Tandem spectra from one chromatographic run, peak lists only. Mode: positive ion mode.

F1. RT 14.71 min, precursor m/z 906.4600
s (> 30 %): m/z 467.2053
m (5–30 %): m/z 184.0735	198.9909	468.2086	483.1792
w (≤ 5 %): m/z 355.0797	484.1799

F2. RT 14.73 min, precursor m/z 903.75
s (> 30 %): m/z 184.0735	198.9908	220.9728	467.2052	786.7694
m (5–30 %): m/z 71.0864	202.9618	284.2952	468.2101	787.7745

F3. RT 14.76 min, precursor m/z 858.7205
s (> 30 %): m/z 184.0735	284.2946	742.7416
m (5–30 %): m/z 89.0606	92.0407	302.3064	312.3263	437.1949	531.2595	743.7460

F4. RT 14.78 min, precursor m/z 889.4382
s (> 30 %): m/z 467.2053
m (5–30 %): m/z 184.0736	355.0805	468.2087

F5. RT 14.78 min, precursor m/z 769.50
s (> 30 %): m/z 195.0032
m (5–30 %): m/z 72.0817	89.0605	133.0863	184.0735	575.5027	579.5269
w (≤ 5 %): m/z 71.0864	576.5102	597.4876

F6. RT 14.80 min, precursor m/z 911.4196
s (> 30 %): m/z 467.2052
m (5–30 %): m/z 184.0740	355.0809	468.2090

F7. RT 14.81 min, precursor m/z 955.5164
s (> 30 %): m/z 184.0735	195.0030	533.2858
m (5–30 %): m/z 176.9929	339.2893	441.2364	467.2035	534.2846
w (≤ 5 %): m/z 327.2907	534.2150

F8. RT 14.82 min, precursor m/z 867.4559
s (> 30 %): m/z 202.9623	220.9728	333.0980
m (5–30 %): m/z 184.0737	315.0873	445.2236
w (≤ 5 %): m/z 221.9752	235.1307	334.1010

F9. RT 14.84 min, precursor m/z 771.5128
s (> 30 %): m/z 195.0032
m (5–30 %): m/z 72.0816	184.0734	196.0072	577.5196
w (≤ 5 %): m/z 349.1981

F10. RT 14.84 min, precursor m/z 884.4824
s (> 30 %): m/z 202.9622	220.9727	333.0977
m (5–30 %): m/z 92.0410	184.0735	315.0876	445.2222	467.2046
w (≤ 5 %): m/z 418.9431

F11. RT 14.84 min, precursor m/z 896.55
s (> 30 %): m/z 198.9909
m (5–30 %): m/z 180.9801	184.0735	311.1156	423.2411	440.2694	467.2048
w (≤ 5 %): m/z 199.9939	424.2457

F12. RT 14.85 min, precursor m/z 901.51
s (> 30 %): m/z 184.0736	198.9907	202.9622	220.9728	333.0981	434.9232	445.2220	467.2055	786.7695
m (5–30 %): m/z 71.0863

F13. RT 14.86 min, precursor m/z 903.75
s (> 30 %): m/z 184.0735	284.2940	467.2053	786.7675	787.7719
m (5–30 %): m/z 198.9907	202.9620	220.9728	266.2845	312.3257

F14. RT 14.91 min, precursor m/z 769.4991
s (> 30 %): m/z 195.0032
m (5–30 %): m/z 72.0818	89.0604	133.0863	184.0737	575.5032	579.5256	597.4855
w (≤ 5 %): m/z 71.0864	576.5074

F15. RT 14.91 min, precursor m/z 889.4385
s (> 30 %): m/z 467.2053
m (5–30 %): m/z 184.0736	355.0797	468.2084

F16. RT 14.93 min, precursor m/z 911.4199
s (> 30 %): m/z 467.2050
m (5–30 %): m/z 184.0736	355.0800	468.2084

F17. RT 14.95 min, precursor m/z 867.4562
s (> 30 %): m/z 202.9624	220.9728
m (5–30 %): m/z 184.0736	315.0873	333.0978	445.2234
w (≤ 5 %): m/z 203.9656	235.1305	334.1001

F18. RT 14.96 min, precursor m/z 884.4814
s (> 30 %): m/z 202.9624	220.9728	333.0980
m (5–30 %): m/z 184.0738	315.0865	334.1006	445.2248	467.2057
w (≤ 5 %): m/z 418.9425	446.2261

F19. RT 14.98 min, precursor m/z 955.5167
s (> 30 %): m/z 184.0736	195.0034	533.2865
m (5–30 %): m/z 176.9927	339.2883	441.2395	467.2046	534.2890
w (≤ 5 %): m/z 515.2692	612.8231

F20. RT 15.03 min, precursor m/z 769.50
s (> 30 %): m/z 195.0032
m (5–30 %): m/z 72.0815	89.0604	133.0863	184.0734	575.5039	579.5233
w (≤ 5 %): m/z 576.5065	580.5284	597.4854

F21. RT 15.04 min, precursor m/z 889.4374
s (> 30 %): m/z 467.2054
m (5–30 %): m/z 184.0736	355.0800	468.2087
w (≤ 5 %): m/z 311.0896

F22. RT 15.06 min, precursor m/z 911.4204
s (> 30 %): m/z 467.2051
m (5–30 %): m/z 184.0735	355.0801	468.2079

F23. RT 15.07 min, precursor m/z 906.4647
s (> 30 %): m/z 184.0736	467.2051
m (5–30 %): m/z 89.0602	198.9913	468.2091	483.1791
w (≤ 5 %): m/z 71.0864

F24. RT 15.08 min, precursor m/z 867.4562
s (> 30 %): m/z 202.9624	220.9729
m (5–30 %): m/z 184.0737	315.0876	333.0982	445.2225
w (≤ 5 %): m/z 203.9647	221.9757	235.1310	334.0998

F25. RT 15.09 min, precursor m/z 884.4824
s (> 30 %): m/z 184.0732	202.9622	220.9727	333.0982
m (5–30 %): m/z 92.0480	315.0876	334.1033	445.2216
w (≤ 5 %): m/z 446.2266	467.2049

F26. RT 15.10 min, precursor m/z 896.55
s (> 30 %): m/z 198.9910
m (5–30 %): m/z 180.9805	184.0737	311.1158	423.2408	440.2687
w (≤ 5 %): m/z 199.9941	312.1190	424.2451	467.2055

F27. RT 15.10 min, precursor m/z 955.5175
s (> 30 %): m/z 184.0734	195.0031	533.2856
m (5–30 %): m/z 92.0405	176.9919	339.2891	467.2049	534.2892
w (≤ 5 %): m/z 327.2880	515.2745

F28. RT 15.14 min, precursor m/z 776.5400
s (> 30 %): m/z 184.0736	587.5050	603.5365	604.5394	606.5536
m (5–30 %): m/z 71.0865	81.0707	89.0603	95.0863	265.2522

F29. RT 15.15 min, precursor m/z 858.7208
s (> 30 %): m/z 184.0735	284.2949	742.7407
m (5–30 %): m/z 266.2848	302.3050	312.3261	312.3633	743.7377	760.7515
w (≤ 5 %): m/z 330.3343

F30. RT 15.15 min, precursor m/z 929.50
s (> 30 %): m/z 195.0031	507.2693
m (5–30 %): m/z 184.0732	312.3618	313.2730	467.2058	483.1802	508.2743	812.7790
w (≤ 5 %): m/z 813.7910

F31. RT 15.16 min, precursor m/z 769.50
s (> 30 %): m/z 195.0032
m (5–30 %): m/z 72.0816	89.0604	133.0861	184.0737	575.5040	579.5267
w (≤ 5 %): m/z 312.3621	576.5057	597.4885

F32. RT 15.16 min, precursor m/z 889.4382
s (> 30 %): m/z 467.2052
m (5–30 %): m/z 184.0735	312.3619	355.0803	468.2094

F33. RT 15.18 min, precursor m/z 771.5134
s (> 30 %): m/z 195.0032
m (5–30 %): m/z 72.0816	184.0735	312.3621	577.5181
w (≤ 5 %): m/z 196.0070	578.5228

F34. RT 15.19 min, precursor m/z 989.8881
s (> 30 %): m/z 256.3000	312.3625
m (5–30 %): m/z 172.2062	257.3038	313.3662

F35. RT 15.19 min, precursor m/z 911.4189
s (> 30 %): m/z 467.2053
m (5–30 %): m/z 184.0737	355.0806	468.2097

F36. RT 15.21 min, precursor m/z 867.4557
s (> 30 %): m/z 202.9622	220.9727	333.0979
m (5–30 %): m/z 184.0732	315.0869	445.2233
w (≤ 5 %): m/z 221.9756	235.1298

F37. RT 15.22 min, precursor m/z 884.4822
s (> 30 %): m/z 202.9624	220.9729	333.0981
m (5–30 %): m/z 184.0739	315.0878	334.1007	418.9421	445.2232	467.2068
w (≤ 5 %): m/z 92.0407

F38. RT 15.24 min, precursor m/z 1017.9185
s (> 30 %): m/z 284.3312	312.3625
m (5–30 %): m/z 172.2059	195.0032	285.3341	313.3640	467.2031	533.2878

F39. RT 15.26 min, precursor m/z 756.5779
s (> 30 %): m/z 312.3627
m (5–30 %): m/z 184.0737	195.0032	313.3658
w (≤ 5 %): m/z 89.0605	185.0770	299.2592

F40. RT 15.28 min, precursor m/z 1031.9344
s (> 30 %): m/z 312.3627
m (5–30 %): m/z 172.2061	298.3464	313.3665	467.2062

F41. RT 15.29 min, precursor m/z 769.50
s (> 30 %): m/z 195.0032
m (5–30 %): m/z 72.0817	89.0605	184.0736	312.3617	575.5025	579.5269
w (≤ 5 %): m/z 133.0859	576.5053	597.4848

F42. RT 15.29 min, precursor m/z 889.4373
s (> 30 %): m/z 467.2053
m (5–30 %): m/z 184.0736	312.3622	355.0800	468.2090
w (≤ 5 %): m/z 311.0899

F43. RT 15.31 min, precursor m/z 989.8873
s (> 30 %): m/z 256.3000	312.3625
m (5–30 %): m/z 172.2064	257.3031	313.3669
w (≤ 5 %): m/z 92.0479	184.0733	467.2061

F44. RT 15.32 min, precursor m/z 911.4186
s (> 30 %): m/z 467.2055
m (5–30 %): m/z 184.0735	355.0805	468.2091
w (≤ 5 %): m/z 92.0486

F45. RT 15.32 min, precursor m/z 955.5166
s (> 30 %): m/z 184.0736	195.0033	533.2857
m (5–30 %): m/z 176.9922	327.2885	339.2891	441.2371	467.2068	515.2747	534.2864

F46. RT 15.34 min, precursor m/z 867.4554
s (> 30 %): m/z 202.9624	220.9728
m (5–30 %): m/z 184.0737	315.0875	333.0981	445.2232
w (≤ 5 %): m/z 221.9757	334.1006

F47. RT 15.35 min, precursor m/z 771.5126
s (> 30 %): m/z 195.0032
m (5–30 %): m/z 72.0816	184.0737	196.0064	312.3620	577.5177
w (≤ 5 %): m/z 599.5027

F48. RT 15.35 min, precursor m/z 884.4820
s (> 30 %): m/z 202.9624	220.9729	333.0981
m (5–30 %): m/z 184.0734	315.0875	445.2218
w (≤ 5 %): m/z 221.9767	334.1040

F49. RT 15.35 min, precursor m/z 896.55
s (> 30 %): m/z 198.9910
m (5–30 %): m/z 180.9802	184.0736	311.1158	423.2412	440.2681	467.2047
w (≤ 5 %): m/z 199.9938	424.2445	531.2572

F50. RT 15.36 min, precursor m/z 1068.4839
s (> 30 %): m/z 155.0704	467.2042
m (5–30 %): m/z 156.0736	184.0733	241.1072	259.1179	468.2076
w (≤ 5 %): m/z 173.0819	198.9913	684.3777

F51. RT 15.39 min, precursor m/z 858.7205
s (> 30 %): m/z 184.0737	284.2946	742.7426
m (5–30 %): m/z 60.0453	266.2847	302.3055	312.3258	312.3631	743.7463	760.7521

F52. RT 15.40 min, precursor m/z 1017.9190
s (> 30 %): m/z 284.3314	312.3626
m (5–30 %): m/z 172.2061	195.0029	285.3352	313.3654	467.2069
w (≤ 5 %): m/z 533.2863

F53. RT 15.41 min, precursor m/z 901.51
s (> 30 %): m/z 184.0734	198.9912	202.9624	220.9729	333.0982	445.2228	467.2051	786.7705
m (5–30 %): m/z 71.0864	284.2947

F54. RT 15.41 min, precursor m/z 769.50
s (> 30 %): m/z 195.0032
m (5–30 %): m/z 72.0816	184.0736	575.5035	576.5101	579.5263
w (≤ 5 %): m/z 89.0604	133.0859	580.5316	597.4862

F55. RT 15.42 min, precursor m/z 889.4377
s (> 30 %): m/z 467.2054
m (5–30 %): m/z 184.0736	355.0796	468.2086
w (≤ 5 %): m/z 312.3615

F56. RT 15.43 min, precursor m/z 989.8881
s (> 30 %): m/z 256.3000	312.3625
m (5–30 %): m/z 172.2059	257.3031	313.3652	467.2054
w (≤ 5 %): m/z 92.0480

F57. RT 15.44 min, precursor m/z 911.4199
s (> 30 %): m/z 467.2053
m (5–30 %): m/z 92.0411	184.0736	355.0796	468.2097

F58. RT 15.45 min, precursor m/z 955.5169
s (> 30 %): m/z 184.0736	195.0031	533.2858
m (5–30 %): m/z 176.9921	339.2879	441.2375	467.2063	515.2705	534.2888
w (≤ 5 %): m/z 707.0992

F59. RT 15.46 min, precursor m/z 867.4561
s (> 30 %): m/z 202.9623	220.9728	333.0979
m (5–30 %): m/z 184.0736	315.0873	445.2232
w (≤ 5 %): m/z 221.9758	334.1017

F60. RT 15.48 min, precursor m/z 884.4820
s (> 30 %): m/z 202.9622	220.9729	333.0979
m (5–30 %): m/z 184.0737	315.0882	334.1003	445.2219	467.2050

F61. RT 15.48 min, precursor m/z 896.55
s (> 30 %): m/z 198.9910
m (5–30 %): m/z 180.9802	184.0735	311.1161	423.2415	440.2691	467.2083
w (≤ 5 %): m/z 199.9939	424.2445

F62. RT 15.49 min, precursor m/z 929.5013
s (> 30 %): m/z 195.0031	507.2691
m (5–30 %): m/z 92.0482	184.0733	313.2743	467.2050	508.2736	812.7903
w (≤ 5 %): m/z 176.9923	314.2771

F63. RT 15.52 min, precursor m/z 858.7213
s (> 30 %): m/z 184.0735	284.2950	302.3051	742.7419
m (5–30 %): m/z 60.0453	92.0479	312.3259	330.3367	743.7481	760.7573

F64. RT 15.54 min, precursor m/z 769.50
s (> 30 %): m/z 195.0031
m (5–30 %): m/z 72.0816	184.0737	575.5046	579.5253
w (≤ 5 %): m/z 89.0605	133.0863	576.5084	597.4851

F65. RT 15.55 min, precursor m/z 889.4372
s (> 30 %): m/z 467.2053
m (5–30 %): m/z 184.0735	355.0800	468.2086

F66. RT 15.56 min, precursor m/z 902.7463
s (> 30 %): m/z 184.0737	220.9731	284.2946	467.2045	786.7704	787.7732
m (5–30 %): m/z 202.9625	266.2839	312.3275	333.0968

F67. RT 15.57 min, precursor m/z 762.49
s (> 30 %): m/z 184.0735
m (5–30 %): m/z 185.0771	339.2505	340.2543
w (≤ 5 %): m/z 186.0779	591.5292

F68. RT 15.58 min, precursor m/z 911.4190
s (> 30 %): m/z 467.2049
m (5–30 %): m/z 184.0735	355.0808	468.2078

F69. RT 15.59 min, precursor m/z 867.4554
s (> 30 %): m/z 202.9623	220.9727	333.0979
m (5–30 %): m/z 184.0736	315.0873	445.2237
w (≤ 5 %): m/z 221.9750	334.1027

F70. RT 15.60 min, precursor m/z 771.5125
s (> 30 %): m/z 195.0032
m (5–30 %): m/z 72.0817	184.0736	312.3623	577.5195
w (≤ 5 %): m/z 196.0065	578.5219	599.4966

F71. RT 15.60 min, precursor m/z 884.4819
s (> 30 %): m/z 184.0735	202.9623	220.9728	333.0979
m (5–30 %): m/z 315.0864	445.2232	467.2050
w (≤ 5 %): m/z 334.0996	446.2285

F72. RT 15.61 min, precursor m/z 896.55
s (> 30 %): m/z 198.9909
m (5–30 %): m/z 180.9801	184.0736	311.1160	423.2410	440.2683
w (≤ 5 %): m/z 199.9938	312.1186	424.2437	467.2056

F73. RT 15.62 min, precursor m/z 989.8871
s (> 30 %): m/z 256.2999	312.3624
m (5–30 %): m/z 172.2065	257.3031	313.3654	467.2047

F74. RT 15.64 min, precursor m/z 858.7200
s (> 30 %): m/z 184.0737	284.2949	302.3052	742.7463
m (5–30 %): m/z 60.0454	266.2842	312.3264	312.3629	743.7457	760.7546

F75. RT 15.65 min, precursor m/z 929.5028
s (> 30 %): m/z 195.0031	507.2703
m (5–30 %): m/z 184.0739	312.3631	313.2731	467.2045	508.2742	812.7826
w (≤ 5 %): m/z 176.9924	312.3271

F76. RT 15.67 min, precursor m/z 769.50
s (> 30 %): m/z 195.0033
m (5–30 %): m/z 72.0817	184.0736	312.3624	575.5043	579.5267	597.4865
w (≤ 5 %): m/z 89.0604	576.5052

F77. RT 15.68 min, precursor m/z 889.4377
s (> 30 %): m/z 467.2055
m (5–30 %): m/z 184.0735	312.3618	355.0803	468.2084

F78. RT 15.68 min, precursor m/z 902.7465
s (> 30 %): m/z 184.0739	202.9624	220.9727	284.2950	467.2056	786.7700	787.7727
m (5–30 %): m/z 266.2835	312.3265	333.0990

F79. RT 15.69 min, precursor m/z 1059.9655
s (> 30 %): m/z 326.3783
m (5–30 %): m/z 172.2066	312.3624	327.3813	467.2041
w (≤ 5 %): m/z 92.0411

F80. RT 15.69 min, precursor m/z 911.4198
s (> 30 %): m/z 467.2056
m (5–30 %): m/z 184.0737	355.0802	468.2096
w (≤ 5 %): m/z 652.6263

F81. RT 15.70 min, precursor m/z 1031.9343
s (> 30 %): m/z 298.3470
m (5–30 %): m/z 299.3510	312.3626
w (≤ 5 %): m/z 313.3666	467.2045

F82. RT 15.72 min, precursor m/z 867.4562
s (> 30 %): m/z 202.9623	220.9728	333.0979
m (5–30 %): m/z 184.0735	315.0871	445.2237
w (≤ 5 %): m/z 203.9650	221.9754	334.1016

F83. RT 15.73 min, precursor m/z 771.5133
s (> 30 %): m/z 195.0032
m (5–30 %): m/z 72.0816	184.0737	312.3626	577.5181
w (≤ 5 %): m/z 196.0063	313.3662	578.5234	599.5018

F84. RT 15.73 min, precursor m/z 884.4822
s (> 30 %): m/z 184.0735	202.9622	220.9729	333.0977
m (5–30 %): m/z 315.0872	334.1013	445.2233	467.2095

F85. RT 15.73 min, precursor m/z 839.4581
s (> 30 %): m/z 184.0735	417.2246
m (5–30 %): m/z 202.9619	220.9731	312.3635	418.2278	467.2054	666.5438

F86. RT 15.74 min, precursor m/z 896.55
s (> 30 %): m/z 198.9909
m (5–30 %): m/z 180.9801	184.0734	311.1159	423.2414	440.2690	467.2029
w (≤ 5 %): m/z 199.9940	312.1176	424.2462

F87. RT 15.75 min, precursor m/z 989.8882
s (> 30 %): m/z 256.2999	312.3625
m (5–30 %): m/z 172.2061	257.3038	313.3654	326.3777	467.2057
w (≤ 5 %): m/z 184.0736

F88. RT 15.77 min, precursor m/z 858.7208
s (> 30 %): m/z 184.0734	284.2947	302.3053	742.7437
m (5–30 %): m/z 266.2831	285.2975	312.3263	312.3627	743.7513	760.7524

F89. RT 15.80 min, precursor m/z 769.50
s (> 30 %): m/z 195.0032
m (5–30 %): m/z 72.0816	184.0736	312.3624	575.5036	579.5266
w (≤ 5 %): m/z 326.3780	576.5070	597.4852

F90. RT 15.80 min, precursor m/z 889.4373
s (> 30 %): m/z 467.2055
m (5–30 %): m/z 184.0736	312.3622	355.0799	468.2084
w (≤ 5 %): m/z 311.0897

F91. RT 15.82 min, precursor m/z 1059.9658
s (> 30 %): m/z 312.3625	326.3781
m (5–30 %): m/z 172.2060	313.3654	327.3815	467.2057

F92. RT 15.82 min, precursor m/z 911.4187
s (> 30 %): m/z 467.2051
m (5–30 %): m/z 184.0733	355.0799	468.2083

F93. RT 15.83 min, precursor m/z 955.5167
s (> 30 %): m/z 184.0736	195.0031	533.2853
m (5–30 %): m/z 176.9921	312.3629	339.2886	467.2035	515.2731	534.2888
w (≤ 5 %): m/z 92.0489

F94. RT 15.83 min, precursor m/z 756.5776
s (> 30 %): m/z 312.3623
m (5–30 %): m/z 184.0735	195.0033	313.3657
w (≤ 5 %): m/z 89.0603

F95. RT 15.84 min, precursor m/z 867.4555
s (> 30 %): m/z 202.9623	220.9729
m (5–30 %): m/z 184.0737	315.0880	333.0980	445.2229
w (≤ 5 %): m/z 221.9758	334.1013

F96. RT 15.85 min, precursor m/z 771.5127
s (> 30 %): m/z 195.0032
m (5–30 %): m/z 72.0816	184.0736	196.0067	312.3629	326.3782	577.5181
w (≤ 5 %): m/z 576.5046

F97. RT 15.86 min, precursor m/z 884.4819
s (> 30 %): m/z 202.9623	220.9726	333.0977
m (5–30 %): m/z 184.0733	315.0851	334.1006	445.2227	467.2036

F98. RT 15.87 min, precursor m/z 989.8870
s (> 30 %): m/z 256.3000	312.3627
m (5–30 %): m/z 172.2062	257.3035	313.3666	326.3781	467.2063

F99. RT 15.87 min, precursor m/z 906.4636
s (> 30 %): m/z 184.0736	467.2054
m (5–30 %): m/z 312.3623	468.2081	483.1793
w (≤ 5 %): m/z 198.9902	326.3778	355.0806

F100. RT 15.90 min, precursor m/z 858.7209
s (> 30 %): m/z 184.0736	284.2949	302.3063	742.7437
m (5–30 %): m/z 60.0453	266.2852	312.3272	326.3787	743.7486	760.7568

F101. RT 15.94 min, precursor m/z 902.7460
s (> 30 %): m/z 326.3780
m (5–30 %): m/z 184.0735	220.9728	266.2847	284.2944	312.3259	327.3813	467.2041	786.7698	787.7740

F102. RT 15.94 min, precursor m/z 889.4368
s (> 30 %): m/z 184.0736	467.2053
m (5–30 %): m/z 326.3779	355.0800	468.2090

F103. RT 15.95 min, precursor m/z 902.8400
s (> 30 %): m/z 326.3782
m (5–30 %): m/z 184.0736	220.9724	266.2846	284.2946	312.3258	327.3815	467.2066	786.7710	787.7740

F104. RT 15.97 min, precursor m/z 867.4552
s (> 30 %): m/z 202.9622	220.9727
m (5–30 %): m/z 184.0735	221.9756	315.0872	333.0977	445.2233
w (≤ 5 %): m/z 326.3775	334.0996

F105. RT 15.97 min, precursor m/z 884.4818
s (> 30 %): m/z 184.0733	202.9621	220.9727	333.0980
m (5–30 %): m/z 315.0871	326.3781	445.2227	467.2046
w (≤ 5 %): m/z 220.9943	446.2275

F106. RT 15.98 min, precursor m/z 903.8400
s (> 30 %): m/z 326.3781	327.3815
m (5–30 %): m/z 184.0735	266.2845	284.2948	312.3261	467.2043	786.7696	787.7742	788.7818

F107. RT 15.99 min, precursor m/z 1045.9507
s (> 30 %): m/z 312.3625
m (5–30 %): m/z 313.3661	326.3779	467.2058
w (≤ 5 %): m/z 172.2059	298.3462	327.3814

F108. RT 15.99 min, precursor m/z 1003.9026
s (> 30 %): m/z 326.3782
m (5–30 %): m/z 256.2997	312.3627	327.3813
w (≤ 5 %): m/z 270.3153	467.2099

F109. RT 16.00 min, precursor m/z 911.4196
s (> 30 %): m/z 184.0735	467.2052
m (5–30 %): m/z 326.3781	355.0801	468.2069

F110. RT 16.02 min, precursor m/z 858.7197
s (> 30 %): m/z 184.0736	284.2951	302.3055	312.3268	742.7422
m (5–30 %): m/z 60.0453	266.2848	330.3369	743.7485	760.7573

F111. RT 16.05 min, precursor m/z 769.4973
s (> 30 %): m/z 195.0031
m (5–30 %): m/z 72.0816	184.0734	326.3781	575.5040	579.5252
w (≤ 5 %): m/z 196.0064	576.5054	597.4840

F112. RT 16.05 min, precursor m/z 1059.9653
s (> 30 %): m/z 326.3782
m (5–30 %): m/z 312.3625	327.3814
w (≤ 5 %): m/z 313.3662

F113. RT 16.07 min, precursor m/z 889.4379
s (> 30 %): m/z 184.0736	467.2052
m (5–30 %): m/z 312.3606	355.0801	468.2084

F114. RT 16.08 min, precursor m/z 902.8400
s (> 30 %): m/z 284.2948	326.3781	786.7696	787.7747
m (5–30 %): m/z 184.0736	220.9725	266.2844	312.3264	327.3811	467.2045

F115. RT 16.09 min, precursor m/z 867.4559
s (> 30 %): m/z 202.9623	220.9727
m (5–30 %): m/z 184.0735	315.0872	333.0981	445.2240
w (≤ 5 %): m/z 203.9656	221.9757

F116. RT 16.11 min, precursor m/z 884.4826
s (> 30 %): m/z 184.0736	202.9625	220.9728	333.0982
m (5–30 %): m/z 92.0480	315.0880	445.2223	467.2050
w (≤ 5 %): m/z 71.0866	220.9942

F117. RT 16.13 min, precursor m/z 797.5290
s (> 30 %): m/z 72.0816	184.0735	195.0031
m (5–30 %): m/z 320.2562	467.2031	603.5349
w (≤ 5 %): m/z 73.0291	326.3792

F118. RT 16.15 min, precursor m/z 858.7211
s (> 30 %): m/z 184.0736	284.2949	302.3062	742.7418
m (5–30 %): m/z 60.0454	266.2845	312.3266	743.7480	760.7562	761.7573

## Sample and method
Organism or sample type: Nostoc punctiforme
Mass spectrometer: Q Exactive
Preparation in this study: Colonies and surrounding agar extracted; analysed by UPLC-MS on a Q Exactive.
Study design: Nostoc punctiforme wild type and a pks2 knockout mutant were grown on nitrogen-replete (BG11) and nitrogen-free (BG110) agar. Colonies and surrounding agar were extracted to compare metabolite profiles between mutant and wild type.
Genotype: wild type
Strain: ATCC 29133 (PCC 73102)
Project: Nostoc punctiforme ATCC 29133
